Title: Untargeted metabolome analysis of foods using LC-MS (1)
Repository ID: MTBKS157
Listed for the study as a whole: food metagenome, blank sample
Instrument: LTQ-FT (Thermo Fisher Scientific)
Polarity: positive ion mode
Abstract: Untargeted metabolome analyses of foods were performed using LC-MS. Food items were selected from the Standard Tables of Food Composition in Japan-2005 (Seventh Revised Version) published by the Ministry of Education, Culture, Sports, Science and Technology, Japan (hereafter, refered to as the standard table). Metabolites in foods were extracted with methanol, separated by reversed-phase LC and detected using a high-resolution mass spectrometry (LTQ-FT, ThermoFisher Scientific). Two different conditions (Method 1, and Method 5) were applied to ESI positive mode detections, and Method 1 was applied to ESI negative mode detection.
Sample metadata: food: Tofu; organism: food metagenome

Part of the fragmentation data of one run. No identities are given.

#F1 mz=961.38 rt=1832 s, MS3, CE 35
mass:859.460 ab:4
mass:866.248 ab:6
mass:886.871 ab:4
mass:890.716 ab:6
mass:895.478 ab:6
mass:911.634 ab:12
mass:915.537 ab:4
mass:916.174 ab:100
mass:917.947 ab:6
mass:920.048 ab:6
mass:920.658 ab:12
mass:922.564 ab:4
mass:945.811 ab:3
mass:949.598 ab:8

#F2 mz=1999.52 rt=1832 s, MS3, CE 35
mass:1797.449 ab:7
mass:1895.422 ab:32
mass:1896.263 ab:15
mass:1937.420 ab:10
mass:1941.028 ab:12
mass:1957.146 ab:45
mass:1967.059 ab:18
mass:1969.098 ab:14
mass:1970.440 ab:11
mass:1973.592 ab:26
mass:1979.188 ab:100
mass:1979.801 ab:8
mass:1990.803 ab:20
mass:1995.128 ab:70

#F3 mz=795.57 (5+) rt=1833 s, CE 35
mass:731.507 ab:16
mass:760.140 ab:11
mass:762.173 ab:16
mass:765.547 ab:44
mass:772.147 ab:23
mass:827.210 ab:43
mass:866.745 ab:13
mass:880.837 ab:10
mass:915.911 ab:27
mass:920.459 ab:30
mass:955.205 ab:35
mass:956.724 ab:25
mass:961.219 ab:100
mass:1843.613 ab:17

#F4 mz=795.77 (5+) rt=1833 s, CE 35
mass:731.532 ab:21
mass:765.642 ab:48
mass:772.049 ab:29
mass:827.149 ab:52
mass:866.560 ab:35
mass:916.016 ab:21
mass:920.553 ab:54
mass:955.312 ab:29
mass:956.860 ab:33
mass:961.221 ab:100
mass:1946.585 ab:19
mass:1966.025 ab:16
mass:1983.013 ab:25
mass:1995.238 ab:40

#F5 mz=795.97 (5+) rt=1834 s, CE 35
mass:731.391 ab:14
mass:733.181 ab:11
mass:760.160 ab:12
mass:765.681 ab:65
mass:772.230 ab:29
mass:827.213 ab:38
mass:841.730 ab:11
mass:866.811 ab:27
mass:916.023 ab:25
mass:920.623 ab:49
mass:955.341 ab:35
mass:956.854 ab:30
mass:961.295 ab:100
mass:1990.861 ab:14

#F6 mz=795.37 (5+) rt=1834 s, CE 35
mass:760.129 ab:22
mass:761.963 ab:21
mass:765.522 ab:51
mass:772.079 ab:40
mass:827.065 ab:23
mass:915.956 ab:36
mass:920.391 ab:35
mass:955.159 ab:32
mass:956.691 ab:35
mass:961.146 ab:67
mass:1978.448 ab:93
mass:1980.264 ab:100
mass:1985.050 ab:38
mass:1989.264 ab:37

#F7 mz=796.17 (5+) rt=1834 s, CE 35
mass:731.557 ab:19
mass:733.057 ab:20
mass:760.248 ab:19
mass:765.745 ab:59
mass:827.242 ab:41
mass:866.806 ab:30
mass:916.126 ab:24
mass:920.505 ab:38
mass:955.477 ab:30
mass:957.015 ab:24
mass:961.505 ab:100
mass:1877.838 ab:22
mass:1994.429 ab:61
mass:1998.508 ab:52

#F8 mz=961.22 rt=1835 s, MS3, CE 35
mass:588.641 ab:5
mass:827.330 ab:4
mass:846.080 ab:5
mass:854.463 ab:8
mass:865.938 ab:5
mass:891.026 ab:9
mass:895.440 ab:17
mass:907.066 ab:5
mass:911.557 ab:17
mass:915.963 ab:100
mass:920.374 ab:9
mass:941.633 ab:9
mass:943.413 ab:10
mass:949.895 ab:12

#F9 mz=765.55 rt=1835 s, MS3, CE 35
mass:403.962 ab:27
mass:687.885 ab:4
mass:692.239 ab:100
mass:693.697 ab:73
mass:701.153 ab:4
mass:710.677 ab:16
mass:715.849 ab:26
mass:729.564 ab:50
mass:730.443 ab:19
mass:732.981 ab:6
mass:747.446 ab:37
mass:748.470 ab:20
mass:758.592 ab:39

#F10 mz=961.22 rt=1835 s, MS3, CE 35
mass:452.326 ab:3
mass:790.037 ab:5
mass:820.723 ab:3
mass:852.145 ab:2
mass:866.787 ab:5
mass:881.158 ab:8
mass:895.080 ab:6
mass:907.579 ab:3
mass:911.542 ab:4
mass:915.927 ab:100
mass:920.328 ab:15
mass:938.901 ab:4
mass:949.760 ab:18

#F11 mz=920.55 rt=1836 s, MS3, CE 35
mass:604.364 ab:15
mass:801.779 ab:46
mass:862.109 ab:59
mass:866.270 ab:85
mass:866.913 ab:73
mass:870.006 ab:20
mass:880.969 ab:31
mass:885.636 ab:15
mass:893.620 ab:35
mass:895.326 ab:47
mass:902.897 ab:16
mass:905.053 ab:31
mass:907.404 ab:100
mass:909.097 ab:29

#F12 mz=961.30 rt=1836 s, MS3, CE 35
mass:537.365 ab:10
mass:588.483 ab:9
mass:721.206 ab:7
mass:827.226 ab:10
mass:862.385 ab:15
mass:876.993 ab:7
mass:885.747 ab:6
mass:895.445 ab:32
mass:915.705 ab:84
mass:916.338 ab:100
mass:920.677 ab:38
mass:921.285 ab:15
mass:943.696 ab:26
mass:950.248 ab:82

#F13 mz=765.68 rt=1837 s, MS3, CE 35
mass:386.968 ab:12
mass:510.361 ab:5
mass:533.681 ab:23
mass:687.006 ab:12
mass:722.419 ab:36
mass:729.357 ab:100
mass:752.539 ab:8

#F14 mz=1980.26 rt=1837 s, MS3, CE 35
mass:1813.819 ab:3
mass:1854.571 ab:4
mass:1866.747 ab:3
mass:1868.756 ab:8
mass:1874.643 ab:5
mass:1905.569 ab:4
mass:1918.927 ab:5
mass:1921.353 ab:5
mass:1931.114 ab:4
mass:1933.242 ab:5
mass:1938.086 ab:3
mass:1952.940 ab:12
mass:1958.241 ab:4
mass:1975.999 ab:100

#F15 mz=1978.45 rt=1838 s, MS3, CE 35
mass:1855.983 ab:12
mass:1866.007 ab:24
mass:1910.172 ab:9
mass:1919.807 ab:4
mass:1929.388 ab:6
mass:1942.863 ab:8
mass:1945.955 ab:8
mass:1950.092 ab:18
mass:1958.964 ab:100
mass:1965.392 ab:6
mass:1966.017 ab:9
mass:1967.729 ab:61
mass:1973.273 ab:15
mass:1974.204 ab:4

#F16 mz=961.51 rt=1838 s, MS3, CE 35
mass:356.062 ab:4
mass:861.514 ab:6
mass:866.210 ab:5
mass:891.036 ab:3
mass:895.917 ab:4
mass:898.673 ab:7
mass:916.303 ab:100
mass:920.461 ab:27
mass:925.411 ab:13
mass:936.600 ab:5
mass:943.115 ab:30
mass:943.949 ab:4
mass:945.692 ab:6
mass:949.684 ab:22

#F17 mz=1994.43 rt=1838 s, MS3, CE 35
mass:1889.555 ab:9
mass:1900.372 ab:14
mass:1931.513 ab:17
mass:1932.635 ab:41
mass:1941.453 ab:100
mass:1944.373 ab:24
mass:1947.744 ab:24
mass:1948.418 ab:78
mass:1951.015 ab:14
mass:1966.164 ab:92
mass:1967.458 ab:17
mass:1980.177 ab:33
mass:1981.136 ab:45
mass:1989.604 ab:22

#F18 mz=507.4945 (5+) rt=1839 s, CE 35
mass:214.099 ab:3
mass:556.262 ab:3
mass:576.450 ab:4
mass:580.387 ab:7
mass:581.236 ab:100
mass:596.636 ab:9
mass:600.850 ab:23
mass:605.243 ab:52
mass:608.483 ab:8
mass:707.764 ab:5
mass:735.552 ab:25
mass:1980.847 ab:4
mass:1986.606 ab:6
mass:1995.272 ab:6

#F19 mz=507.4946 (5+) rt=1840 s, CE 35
mass:576.674 ab:5
mass:580.527 ab:13
mass:581.261 ab:100
mass:596.728 ab:6
mass:600.953 ab:34
mass:605.317 ab:51
mass:608.513 ab:7
mass:707.911 ab:6
mass:735.224 ab:12
mass:735.859 ab:14
mass:1993.094 ab:4
mass:1994.717 ab:4
mass:1996.190 ab:9
mass:1998.497 ab:4

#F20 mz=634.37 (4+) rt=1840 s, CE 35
mass:605.251 ab:10
mass:707.946 ab:11
mass:735.472 ab:18
mass:774.495 ab:100
mass:775.270 ab:11
mass:800.896 ab:11
mass:806.400 ab:14
mass:807.105 ab:8
mass:1902.461 ab:15
mass:1919.354 ab:11
mass:1974.601 ab:72
mass:1975.526 ab:11
mass:1988.776 ab:31
mass:1992.726 ab:7

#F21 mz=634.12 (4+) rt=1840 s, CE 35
mass:707.870 ab:22
mass:735.466 ab:20
mass:740.780 ab:12
mass:774.067 ab:79
mass:774.705 ab:100
mass:801.081 ab:14
mass:806.509 ab:38
mass:810.911 ab:7
mass:1929.100 ab:20
mass:1932.251 ab:9
mass:1955.244 ab:7
mass:1963.573 ab:9
mass:1991.035 ab:25
mass:1997.274 ab:19

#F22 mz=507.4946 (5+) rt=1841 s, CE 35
mass:576.185 ab:12
mass:580.555 ab:15
mass:581.180 ab:100
mass:596.539 ab:5
mass:600.857 ab:27
mass:605.213 ab:53
mass:608.425 ab:4
mass:707.855 ab:4
mass:735.446 ab:23
mass:1841.416 ab:4
mass:1927.845 ab:4
mass:1955.460 ab:5
mass:1963.656 ab:15
mass:1978.354 ab:10

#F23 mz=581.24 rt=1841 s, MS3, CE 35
mass:173.139 ab:10
mass:200.841 ab:7
mass:355.738 ab:7
mass:363.850 ab:8
mass:477.050 ab:33
mass:501.837 ab:18
mass:515.387 ab:12
mass:517.613 ab:7
mass:530.962 ab:100
mass:531.851 ab:16
mass:545.030 ab:37
mass:550.816 ab:15
mass:551.927 ab:78
mass:556.732 ab:35

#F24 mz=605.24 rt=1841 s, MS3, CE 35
mass:186.221 ab:29
mass:214.091 ab:27
mass:439.440 ab:34
mass:514.729 ab:22
mass:517.986 ab:51
mass:549.389 ab:41
mass:576.646 ab:100
mass:579.260 ab:49
mass:580.439 ab:34
mass:585.267 ab:56
mass:588.673 ab:47
mass:589.413 ab:73
mass:592.499 ab:51
mass:596.802 ab:93

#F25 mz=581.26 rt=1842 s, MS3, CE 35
mass:173.153 ab:19
mass:475.078 ab:12
mass:523.603 ab:18
mass:527.083 ab:16
mass:527.808 ab:32
mass:531.209 ab:100
mass:540.622 ab:12
mass:544.409 ab:13
mass:547.881 ab:16
mass:551.894 ab:95
mass:552.630 ab:14
mass:556.690 ab:71
mass:566.063 ab:12
mass:567.332 ab:24

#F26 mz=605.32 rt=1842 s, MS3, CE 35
mass:185.822 ab:7
mass:396.396 ab:3
mass:454.481 ab:3
mass:540.891 ab:6
mass:571.021 ab:6
mass:574.378 ab:22
mass:575.354 ab:10
mass:576.695 ab:9
mass:585.699 ab:35
mass:592.246 ab:6
mass:594.128 ab:10
mass:594.817 ab:13
mass:596.425 ab:100
mass:597.178 ab:26

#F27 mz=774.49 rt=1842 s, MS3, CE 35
mass:592.959 ab:2
mass:598.663 ab:2
mass:635.858 ab:7
mass:654.824 ab:3
mass:659.749 ab:3
mass:668.773 ab:28
mass:701.506 ab:9
mass:702.322 ab:25
mass:706.357 ab:3
mass:707.434 ab:36
mass:708.049 ab:100
mass:735.336 ab:8
mass:735.986 ab:3
mass:759.750 ab:5

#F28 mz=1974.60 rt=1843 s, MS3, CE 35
mass:1706.981 ab:9
mass:1760.555 ab:9
mass:1865.245 ab:11
mass:1867.361 ab:16
mass:1869.926 ab:21
mass:1890.940 ab:10
mass:1893.996 ab:94
mass:1922.678 ab:19
mass:1934.600 ab:66
mass:1937.733 ab:9
mass:1940.193 ab:100
mass:1962.309 ab:10
mass:1965.812 ab:22
mass:1972.358 ab:18

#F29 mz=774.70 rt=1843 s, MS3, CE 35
mass:589.886 ab:3
mass:635.867 ab:19
mass:636.649 ab:4
mass:648.525 ab:4
mass:668.580 ab:14
mass:688.243 ab:3
mass:689.979 ab:6
mass:702.411 ab:12
mass:706.067 ab:5
mass:707.456 ab:24
mass:708.074 ab:100
mass:726.478 ab:4
mass:729.443 ab:5
mass:735.489 ab:15

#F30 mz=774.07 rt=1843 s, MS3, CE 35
mass:297.218 ab:3
mass:568.901 ab:3
mass:597.488 ab:8
mass:606.529 ab:4
mass:635.990 ab:4
mass:668.600 ab:3
mass:675.520 ab:3
mass:701.691 ab:10
mass:702.458 ab:6
mass:707.692 ab:100
mass:734.763 ab:5
mass:735.606 ab:3
mass:759.167 ab:6
mass:764.026 ab:5

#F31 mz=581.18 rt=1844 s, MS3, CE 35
mass:501.834 ab:34
mass:517.941 ab:15
mass:522.647 ab:18
mass:526.725 ab:84
mass:531.176 ab:83
mass:531.895 ab:29
mass:544.912 ab:16
mass:547.515 ab:13
mass:551.925 ab:100
mass:556.428 ab:32
mass:560.705 ab:14
mass:569.058 ab:15
mass:569.894 ab:25
mass:571.804 ab:18

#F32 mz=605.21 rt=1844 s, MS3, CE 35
mass:186.281 ab:7
mass:214.150 ab:29
mass:547.599 ab:100
mass:572.212 ab:26
mass:579.308 ab:63
mass:580.166 ab:79
mass:592.040 ab:96
mass:593.472 ab:54
mass:596.936 ab:53

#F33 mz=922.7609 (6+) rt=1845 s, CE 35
mass:837.278 ab:30
mass:870.988 ab:36
mass:880.333 ab:25
mass:883.604 ab:33
mass:886.464 ab:79
mass:889.297 ab:100
mass:896.646 ab:37
mass:897.540 ab:38
mass:898.184 ab:51
mass:901.164 ab:18
mass:941.022 ab:20
mass:1066.892 ab:30
mass:1945.118 ab:28
mass:1999.511 ab:25

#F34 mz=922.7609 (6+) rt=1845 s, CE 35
mass:831.899 ab:13
mass:856.671 ab:15
mass:870.918 ab:25
mass:883.419 ab:20
mass:889.481 ab:63
mass:890.327 ab:11
mass:896.879 ab:32
mass:897.894 ab:45
mass:940.988 ab:21
mass:985.218 ab:14
mass:1067.295 ab:14
mass:1945.748 ab:100
mass:1989.943 ab:13
mass:1997.926 ab:91

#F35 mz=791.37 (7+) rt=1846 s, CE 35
mass:760.068 ab:2
mass:762.664 ab:10
mass:886.460 ab:16
mass:889.333 ab:100
mass:890.232 ab:3
mass:940.212 ab:5
mass:1912.968 ab:4
mass:1946.408 ab:2
mass:1995.455 ab:3

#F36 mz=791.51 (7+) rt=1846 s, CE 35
mass:760.018 ab:3
mass:762.463 ab:16
mass:864.417 ab:2
mass:867.341 ab:2
mass:886.491 ab:16
mass:889.432 ab:100
mass:940.096 ab:8
mass:1922.420 ab:2
mass:1964.369 ab:3
mass:1987.839 ab:3
mass:1993.535 ab:3

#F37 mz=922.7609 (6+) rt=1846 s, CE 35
mass:857.092 ab:22
mass:883.659 ab:25
mass:886.522 ab:67
mass:889.362 ab:100
mass:893.533 ab:29
mass:896.915 ab:25
mass:897.540 ab:32
mass:900.491 ab:18
mass:901.137 ab:24
mass:968.073 ab:19
mass:1912.097 ab:39
mass:1935.840 ab:18
mass:1968.755 ab:18
mass:1996.960 ab:46

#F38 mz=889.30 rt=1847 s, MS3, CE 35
mass:492.390 ab:26
mass:721.640 ab:23
mass:773.361 ab:28
mass:798.307 ab:75
mass:810.566 ab:22
mass:832.974 ab:19
mass:833.642 ab:24
mass:837.002 ab:43
mass:851.892 ab:22
mass:852.643 ab:70
mass:853.754 ab:40
mass:856.615 ab:93
mass:863.510 ab:100
mass:868.152 ab:19

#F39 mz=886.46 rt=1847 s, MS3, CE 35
mass:496.756 ab:21
mass:533.506 ab:48
mass:695.228 ab:39
mass:785.764 ab:25
mass:831.154 ab:18
mass:832.587 ab:56
mass:837.444 ab:58
mass:857.660 ab:22
mass:858.930 ab:17
mass:859.860 ab:60
mass:860.932 ab:100
mass:864.243 ab:45
mass:867.481 ab:29
mass:872.240 ab:20

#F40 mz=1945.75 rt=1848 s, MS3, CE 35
mass:1653.210 ab:18
mass:1819.523 ab:24
mass:1861.201 ab:18
mass:1877.323 ab:71
mass:1881.485 ab:65
mass:1893.146 ab:21
mass:1917.116 ab:34
mass:1921.651 ab:24
mass:1926.926 ab:63
mass:1932.425 ab:31
mass:1935.107 ab:50
mass:1936.129 ab:33
mass:1941.833 ab:68
mass:1942.844 ab:100

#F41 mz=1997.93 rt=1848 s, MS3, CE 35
mass:1910.317 ab:5
mass:1913.129 ab:5
mass:1914.910 ab:18
mass:1917.427 ab:25
mass:1938.301 ab:23
mass:1963.192 ab:13
mass:1969.660 ab:100
mass:1977.826 ab:9
mass:1980.991 ab:9
mass:1984.132 ab:64
mass:1987.304 ab:5
mass:1990.151 ab:8
mass:1991.781 ab:8
mass:1992.886 ab:12

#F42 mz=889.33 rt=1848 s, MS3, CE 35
mass:791.310 ab:29
mass:811.168 ab:19
mass:826.056 ab:10
mass:831.443 ab:11
mass:834.159 ab:12
mass:837.020 ab:60
mass:853.247 ab:13
mass:856.668 ab:100
mass:859.782 ab:22
mass:860.721 ab:12
mass:862.297 ab:16
mass:864.127 ab:59
mass:867.351 ab:17
mass:874.525 ab:10

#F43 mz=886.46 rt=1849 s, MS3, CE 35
mass:761.001 ab:29
mass:768.457 ab:33
mass:787.358 ab:38
mass:788.197 ab:20
mass:823.261 ab:66
mass:829.477 ab:57
mass:831.193 ab:63
mass:834.418 ab:43
mass:837.207 ab:75
mass:852.822 ab:45
mass:856.526 ab:51
mass:858.840 ab:48
mass:859.589 ab:100
mass:869.750 ab:36

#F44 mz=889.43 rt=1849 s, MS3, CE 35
mass:787.732 ab:44
mass:791.323 ab:35
mass:823.373 ab:39
mass:830.979 ab:23
mass:834.467 ab:17
mass:837.158 ab:35
mass:838.923 ab:25
mass:854.906 ab:31
mass:856.487 ab:28
mass:857.117 ab:30
mass:860.926 ab:21
mass:863.816 ab:100
mass:867.454 ab:43
mass:874.875 ab:19

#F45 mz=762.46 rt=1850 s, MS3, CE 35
mass:388.362 ab:8
mass:506.112 ab:18
mass:515.537 ab:25
mass:519.225 ab:17
mass:606.121 ab:13
mass:694.870 ab:28
mass:707.522 ab:100
mass:714.184 ab:36
mass:734.695 ab:45
mass:737.307 ab:56
mass:740.032 ab:35
mass:741.048 ab:67
mass:748.626 ab:30
mass:750.355 ab:56

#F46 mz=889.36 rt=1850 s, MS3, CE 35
mass:599.580 ab:27
mass:810.545 ab:53
mass:823.664 ab:38
mass:826.168 ab:74
mass:835.502 ab:21
mass:837.379 ab:26
mass:856.476 ab:100
mass:857.205 ab:92
mass:860.663 ab:67
mass:861.305 ab:19
mass:863.832 ab:93
mass:867.725 ab:37
mass:871.489 ab:22
mass:875.675 ab:61

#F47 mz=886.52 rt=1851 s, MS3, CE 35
mass:352.372 ab:41
mass:477.192 ab:17
mass:493.563 ab:11
mass:506.765 ab:13
mass:554.953 ab:11
mass:632.224 ab:42
mass:651.461 ab:11
mass:712.839 ab:34
mass:748.024 ab:11
mass:828.109 ab:52
mass:856.372 ab:54
mass:856.979 ab:66
mass:860.234 ab:68
mass:861.529 ab:100

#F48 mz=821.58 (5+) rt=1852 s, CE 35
mass:788.046 ab:13
mass:854.831 ab:9
mass:894.750 ab:9
mass:930.567 ab:27
mass:955.455 ab:16
mass:984.607 ab:9
mass:989.058 ab:12
mass:1918.218 ab:10
mass:1950.585 ab:36
mass:1971.024 ab:9
mass:1990.578 ab:20
mass:1993.212 ab:100
mass:1995.612 ab:21
mass:1997.438 ab:16

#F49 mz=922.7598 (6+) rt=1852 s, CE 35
mass:832.188 ab:17
mass:870.734 ab:33
mass:874.170 ab:20
mass:886.608 ab:89
mass:889.413 ab:100
mass:893.582 ab:23
mass:897.088 ab:24
mass:897.938 ab:46
mass:900.805 ab:28
mass:1004.817 ab:19
mass:1929.135 ab:22
mass:1968.004 ab:35
mass:1981.875 ab:59
mass:1984.547 ab:22

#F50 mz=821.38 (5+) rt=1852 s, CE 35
mass:755.329 ab:18
mass:787.745 ab:27
mass:854.944 ab:23
mass:930.482 ab:60
mass:944.034 ab:27
mass:988.742 ab:30
mass:989.492 ab:22
mass:1924.589 ab:19
mass:1940.072 ab:19
mass:1964.008 ab:22
mass:1976.552 ab:60
mass:1977.689 ab:44
mass:1984.672 ab:100
mass:1999.091 ab:73

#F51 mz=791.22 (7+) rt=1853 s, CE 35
mass:762.573 ab:8
mass:777.565 ab:7
mass:886.375 ab:15
mass:889.384 ab:100
mass:940.302 ab:7
mass:1892.843 ab:65
mass:1910.642 ab:14
mass:1919.646 ab:61
mass:1941.094 ab:16
mass:1964.107 ab:64
mass:1965.294 ab:15
mass:1971.318 ab:28
mass:1978.837 ab:9
mass:1980.154 ab:33

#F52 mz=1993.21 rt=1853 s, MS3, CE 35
mass:1858.812 ab:6
mass:1887.456 ab:7
mass:1910.833 ab:20
mass:1938.074 ab:6
mass:1938.827 ab:100
mass:1942.067 ab:23
mass:1945.501 ab:34
mass:1949.679 ab:36
mass:1958.382 ab:13
mass:1967.608 ab:39
mass:1971.999 ab:14
mass:1981.979 ab:19
mass:1985.227 ab:7
mass:1988.335 ab:12

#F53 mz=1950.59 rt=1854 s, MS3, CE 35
mass:1802.659 ab:2
mass:1868.855 ab:5
mass:1900.875 ab:100
mass:1910.702 ab:2
mass:1913.033 ab:10
mass:1918.279 ab:2
mass:1920.865 ab:18
mass:1926.079 ab:20
mass:1946.462 ab:6

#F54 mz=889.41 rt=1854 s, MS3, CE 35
mass:415.524 ab:6
mass:514.906 ab:16
mass:732.806 ab:8
mass:757.137 ab:13
mass:758.376 ab:5
mass:802.664 ab:17
mass:813.501 ab:59
mass:831.316 ab:22
mass:833.892 ab:27
mass:835.040 ab:10
mass:837.178 ab:79
mass:856.588 ab:100
mass:860.478 ab:9
mass:866.600 ab:9

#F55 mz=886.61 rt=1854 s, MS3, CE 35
mass:385.568 ab:19
mass:507.987 ab:11
mass:625.771 ab:13
mass:739.288 ab:40
mass:787.656 ab:70
mass:805.405 ab:100
mass:806.301 ab:27
mass:811.118 ab:55
mass:837.563 ab:14
mass:857.339 ab:6
mass:859.716 ab:68

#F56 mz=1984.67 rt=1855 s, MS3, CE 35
mass:1833.005 ab:21
mass:1856.940 ab:16
mass:1873.983 ab:9
mass:1895.728 ab:25
mass:1916.037 ab:100
mass:1937.698 ab:14
mass:1940.373 ab:25
mass:1943.550 ab:67
mass:1944.221 ab:26
mass:1944.854 ab:81
mass:1950.155 ab:30
mass:1956.370 ab:68
mass:1963.928 ab:16
mass:1982.356 ab:61

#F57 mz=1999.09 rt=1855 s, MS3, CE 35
mass:1814.585 ab:16
mass:1884.208 ab:28
mass:1922.900 ab:43
mass:1929.798 ab:39
mass:1942.569 ab:19
mass:1952.592 ab:13
mass:1955.844 ab:14
mass:1960.831 ab:100
mass:1972.250 ab:29
mass:1980.035 ab:25
mass:1983.305 ab:15
mass:1990.422 ab:68
mass:1994.632 ab:43
mass:1996.329 ab:27

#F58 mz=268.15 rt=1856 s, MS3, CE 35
mass:212.057 ab:100
mass:252.140 ab:7

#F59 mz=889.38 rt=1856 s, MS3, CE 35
mass:458.502 ab:10
mass:748.039 ab:9
mass:791.687 ab:39
mass:793.379 ab:76
mass:829.547 ab:37
mass:834.423 ab:20
mass:835.566 ab:10
mass:837.477 ab:49
mass:840.462 ab:35
mass:844.922 ab:43
mass:857.030 ab:100
mass:861.322 ab:38
mass:863.718 ab:13
mass:864.395 ab:81

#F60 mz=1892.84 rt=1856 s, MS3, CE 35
mass:785.874 ab:24
mass:1281.141 ab:24
mass:1364.373 ab:13
mass:1738.625 ab:40
mass:1785.434 ab:20
mass:1802.243 ab:36
mass:1827.468 ab:37
mass:1847.915 ab:58
mass:1863.268 ab:100
mass:1869.498 ab:21
mass:1876.951 ab:33
mass:1877.839 ab:32
mass:1880.789 ab:19
mass:1886.744 ab:16

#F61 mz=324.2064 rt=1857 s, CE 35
mass:268.171 ab:100

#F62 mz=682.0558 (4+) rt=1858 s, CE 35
mass:545.658 ab:7
mass:546.599 ab:7
mass:819.067 ab:19
mass:828.376 ab:100
mass:860.511 ab:8
mass:876.371 ab:14
mass:877.222 ab:8
mass:941.040 ab:8
mass:1005.780 ab:12
mass:1923.708 ab:27
mass:1966.527 ab:9
mass:1989.527 ab:7
mass:1996.628 ab:17
mass:1997.841 ab:20

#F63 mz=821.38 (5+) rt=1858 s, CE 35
mass:930.528 ab:8
mass:948.265 ab:3
mass:955.424 ab:3
mass:989.035 ab:6
mass:1883.700 ab:4
mass:1917.256 ab:3
mass:1920.466 ab:13
mass:1938.202 ab:11
mass:1955.694 ab:100
mass:1959.837 ab:3
mass:1974.268 ab:4
mass:1977.239 ab:6
mass:1980.029 ab:41
mass:1997.994 ab:3

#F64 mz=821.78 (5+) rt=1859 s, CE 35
mass:810.869 ab:13
mass:930.733 ab:44
mass:989.048 ab:26
mass:1769.368 ab:22
mass:1841.012 ab:29
mass:1915.997 ab:80
mass:1958.718 ab:16
mass:1962.218 ab:100
mass:1971.272 ab:30
mass:1978.175 ab:20
mass:1984.406 ab:21
mass:1991.330 ab:14
mass:1992.248 ab:37
mass:1993.291 ab:16

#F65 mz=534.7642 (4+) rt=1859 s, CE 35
mass:448.607 ab:24
mass:497.395 ab:13
mass:565.074 ab:10
mass:622.623 ab:74
mass:623.557 ab:12
mass:647.399 ab:39
mass:648.329 ab:10
mass:672.221 ab:100
mass:673.196 ab:16
mass:745.749 ab:30
mass:794.386 ab:36
mass:795.560 ab:13
mass:1937.090 ab:16
mass:1960.036 ab:57

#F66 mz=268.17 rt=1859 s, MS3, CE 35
mass:212.059 ab:100
mass:252.156 ab:7

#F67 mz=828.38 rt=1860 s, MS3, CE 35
mass:231.521 ab:5
mass:402.460 ab:20
mass:472.593 ab:7
mass:555.600 ab:17
mass:680.610 ab:46
mass:683.424 ab:14
mass:697.278 ab:58
mass:698.018 ab:20
mass:715.232 ab:100
mass:746.714 ab:7
mass:748.605 ab:38
mass:764.235 ab:64
mass:785.576 ab:32
mass:817.339 ab:17

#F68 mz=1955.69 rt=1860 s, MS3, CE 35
mass:748.525 ab:20
mass:1845.342 ab:46
mass:1849.980 ab:24
mass:1850.615 ab:25
mass:1852.597 ab:24
mass:1853.938 ab:28
mass:1891.281 ab:78
mass:1903.978 ab:41
mass:1920.934 ab:45
mass:1923.587 ab:100
mass:1937.498 ab:43
mass:1940.346 ab:24
mass:1945.935 ab:62
mass:1950.549 ab:35

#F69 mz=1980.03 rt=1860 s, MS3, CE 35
mass:1800.033 ab:13
mass:1847.057 ab:3
mass:1898.984 ab:4
mass:1900.858 ab:15
mass:1908.125 ab:100
mass:1918.932 ab:4
mass:1947.490 ab:6
mass:1951.663 ab:18
mass:1956.821 ab:6
mass:1959.893 ab:39
mass:1968.325 ab:37
mass:1973.757 ab:8
mass:1974.830 ab:4
mass:1977.331 ab:13

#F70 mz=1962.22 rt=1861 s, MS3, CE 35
mass:1761.779 ab:5
mass:1809.829 ab:7
mass:1848.750 ab:10
mass:1871.512 ab:32
mass:1874.207 ab:9
mass:1909.399 ab:19
mass:1913.895 ab:6
mass:1919.257 ab:54
mass:1930.327 ab:6
mass:1939.370 ab:6
mass:1945.260 ab:5
mass:1947.877 ab:4
mass:1950.434 ab:100
mass:1956.360 ab:21

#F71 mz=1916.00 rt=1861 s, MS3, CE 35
mass:937.240 ab:5
mass:1765.545 ab:26
mass:1769.427 ab:5
mass:1836.564 ab:100
mass:1839.320 ab:6
mass:1862.735 ab:6
mass:1868.329 ab:16
mass:1879.810 ab:26
mass:1882.377 ab:8
mass:1889.722 ab:19
mass:1890.947 ab:46
mass:1897.795 ab:15
mass:1901.917 ab:7
mass:1911.926 ab:18

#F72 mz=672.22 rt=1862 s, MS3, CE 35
mass:414.124 ab:5
mass:457.117 ab:5
mass:465.533 ab:11
mass:520.739 ab:5
mass:548.000 ab:8
mass:556.611 ab:40
mass:557.466 ab:8
mass:565.062 ab:95
mass:577.495 ab:8
mass:605.904 ab:5
mass:614.894 ab:10
mass:615.709 ab:6
mass:654.668 ab:14
mass:663.508 ab:100

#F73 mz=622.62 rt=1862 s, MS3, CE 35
mass:465.492 ab:7
mass:520.866 ab:10
mass:528.121 ab:12
mass:529.024 ab:2
mass:556.579 ab:17
mass:557.460 ab:3
mass:564.982 ab:31
mass:566.060 ab:5
mass:575.926 ab:4
mass:592.039 ab:3
mass:605.254 ab:14
mass:605.956 ab:11
mass:614.080 ab:100
mass:615.027 ab:6

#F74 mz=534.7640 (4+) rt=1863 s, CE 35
mass:448.470 ab:17
mass:497.466 ab:26
mass:622.691 ab:100
mass:623.506 ab:26
mass:647.371 ab:54
mass:672.212 ab:90
mass:745.606 ab:26
mass:794.433 ab:29
mass:1940.167 ab:17
mass:1947.540 ab:43
mass:1965.419 ab:67
mass:1973.011 ab:27
mass:1973.954 ab:26
mass:1991.939 ab:19

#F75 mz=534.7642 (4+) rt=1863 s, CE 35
mass:448.555 ab:25
mass:497.568 ab:24
mass:613.998 ab:12
mass:622.624 ab:100
mass:647.396 ab:51
mass:672.165 ab:98
mass:745.708 ab:25
mass:794.353 ab:30
mass:795.446 ab:13
mass:1930.668 ab:14
mass:1945.013 ab:28
mass:1986.354 ab:12
mass:1995.041 ab:25
mass:1998.817 ab:37

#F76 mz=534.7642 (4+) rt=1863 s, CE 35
mass:448.411 ab:21
mass:497.522 ab:18
mass:498.302 ab:8
mass:565.009 ab:12
mass:622.641 ab:100
mass:623.583 ab:19
mass:647.360 ab:64
mass:648.415 ab:11
mass:672.020 ab:84
mass:672.755 ab:57
mass:745.703 ab:29
mass:794.404 ab:31
mass:795.406 ab:15
mass:1891.301 ab:9

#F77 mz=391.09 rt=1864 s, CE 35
mass:148.909 ab:100
mass:166.893 ab:41
mass:181.089 ab:36
mass:186.843 ab:3
mass:260.032 ab:13
mass:260.756 ab:17
mass:276.030 ab:3
mass:278.960 ab:93
mass:345.128 ab:4
mass:355.360 ab:9
mass:370.854 ab:3
mass:372.864 ab:52
mass:379.355 ab:5
mass:382.064 ab:4

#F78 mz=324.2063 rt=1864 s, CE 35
mass:212.080 ab:3
mass:268.174 ab:100

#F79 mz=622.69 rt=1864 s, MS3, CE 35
mass:456.726 ab:3
mass:465.435 ab:18
mass:499.588 ab:3
mass:521.047 ab:21
mass:523.142 ab:3
mass:528.061 ab:15
mass:556.665 ab:24
mass:564.936 ab:29
mass:565.671 ab:19
mass:576.841 ab:4
mass:605.041 ab:5
mass:605.888 ab:10
mass:613.864 ab:100
mass:614.660 ab:51

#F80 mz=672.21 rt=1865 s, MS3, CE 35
mass:414.305 ab:4
mass:465.313 ab:19
mass:498.963 ab:7
mass:508.160 ab:5
mass:521.031 ab:4
mass:556.546 ab:52
mass:557.492 ab:12
mass:565.120 ab:100
mass:577.601 ab:19
mass:606.218 ab:11
mass:614.800 ab:7
mass:654.676 ab:13
mass:663.444 ab:71
mass:664.173 ab:35

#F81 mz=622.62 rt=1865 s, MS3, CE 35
mass:371.001 ab:2
mass:456.899 ab:3
mass:465.595 ab:12
mass:512.276 ab:5
mass:520.142 ab:7
mass:520.935 ab:7
mass:528.234 ab:7
mass:556.346 ab:19
mass:556.957 ab:8
mass:565.179 ab:24
mass:566.068 ab:4
mass:605.106 ab:8
mass:614.049 ab:100
mass:615.143 ab:7

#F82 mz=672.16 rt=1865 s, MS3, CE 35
mass:457.066 ab:6
mass:465.468 ab:13
mass:520.911 ab:8
mass:556.156 ab:6
mass:556.853 ab:11
mass:565.047 ab:63
mass:570.937 ab:4
mass:576.399 ab:3
mass:597.936 ab:2
mass:606.161 ab:11
mass:615.304 ab:3
mass:654.892 ab:8
mass:663.548 ab:100
mass:664.701 ab:3

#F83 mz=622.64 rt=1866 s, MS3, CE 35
mass:456.635 ab:5
mass:465.560 ab:12
mass:499.058 ab:4
mass:512.304 ab:13
mass:519.094 ab:4
mass:520.690 ab:21
mass:528.405 ab:8
mass:556.842 ab:18
mass:565.169 ab:60
mass:566.050 ab:9
mass:605.178 ab:18
mass:605.878 ab:6
mass:613.883 ab:100
mass:614.594 ab:38

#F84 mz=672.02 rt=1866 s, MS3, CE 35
mass:465.956 ab:18
mass:521.238 ab:11
mass:547.995 ab:8
mass:556.782 ab:66
mass:564.844 ab:66
mass:565.527 ab:36
mass:566.398 ab:7
mass:577.416 ab:7
mass:606.101 ab:7
mass:615.106 ab:14
mass:628.371 ab:8
mass:654.835 ab:20
mass:663.506 ab:100
mass:664.362 ab:10

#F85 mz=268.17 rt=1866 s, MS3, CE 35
mass:212.039 ab:100
mass:252.157 ab:6

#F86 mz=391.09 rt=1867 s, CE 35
mass:148.973 ab:100
mass:166.961 ab:32
mass:181.014 ab:34
mass:197.989 ab:3
mass:260.013 ab:11
mass:279.000 ab:84
mass:345.145 ab:6
mass:350.192 ab:5
mass:355.188 ab:6
mass:372.146 ab:11
mass:372.942 ab:33
mass:375.092 ab:4
mass:377.203 ab:3
mass:383.360 ab:3

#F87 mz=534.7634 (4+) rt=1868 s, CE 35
mass:448.457 ab:17
mass:497.534 ab:29
mass:622.437 ab:64
mass:623.163 ab:32
mass:647.382 ab:53
mass:648.491 ab:12
mass:672.119 ab:100
mass:745.678 ab:28
mass:794.424 ab:26
mass:795.375 ab:12
mass:1982.829 ab:30
mass:1995.532 ab:16
mass:1997.509 ab:38
mass:1999.588 ab:52

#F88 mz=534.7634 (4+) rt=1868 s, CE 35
mass:497.626 ab:11
mass:622.655 ab:41
mass:647.401 ab:24
mass:672.163 ab:43
mass:673.126 ab:10
mass:794.389 ab:11
mass:1884.198 ab:24
mass:1917.593 ab:15
mass:1931.447 ab:100
mass:1936.636 ab:15
mass:1944.710 ab:19
mass:1984.125 ab:17
mass:1988.837 ab:28
mass:1994.010 ab:13

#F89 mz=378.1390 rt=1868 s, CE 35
mass:179.983 ab:8
mass:199.010 ab:77
mass:238.081 ab:4
mass:264.175 ab:11
mass:276.199 ab:2
mass:333.080 ab:2
mass:342.918 ab:3
mass:359.160 ab:4
mass:360.065 ab:11
mass:360.719 ab:100
mass:368.336 ab:3

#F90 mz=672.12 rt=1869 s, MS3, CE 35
mass:465.373 ab:7
mass:556.582 ab:44
mass:557.553 ab:6
mass:565.118 ab:100
mass:568.955 ab:6
mass:576.100 ab:4
mass:577.598 ab:16
mass:606.295 ab:5
mass:614.987 ab:10
mass:615.672 ab:4
mass:622.521 ab:10
mass:655.047 ab:6
mass:663.379 ab:72
mass:663.998 ab:30

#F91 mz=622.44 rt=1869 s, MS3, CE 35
mass:292.315 ab:4
mass:298.293 ab:4
mass:439.198 ab:3
mass:511.767 ab:6
mass:528.511 ab:5
mass:547.980 ab:3
mass:557.396 ab:10
mass:562.842 ab:3
mass:564.991 ab:21
mass:565.626 ab:12
mass:604.812 ab:21
mass:605.875 ab:14
mass:614.125 ab:100
mass:614.762 ab:3
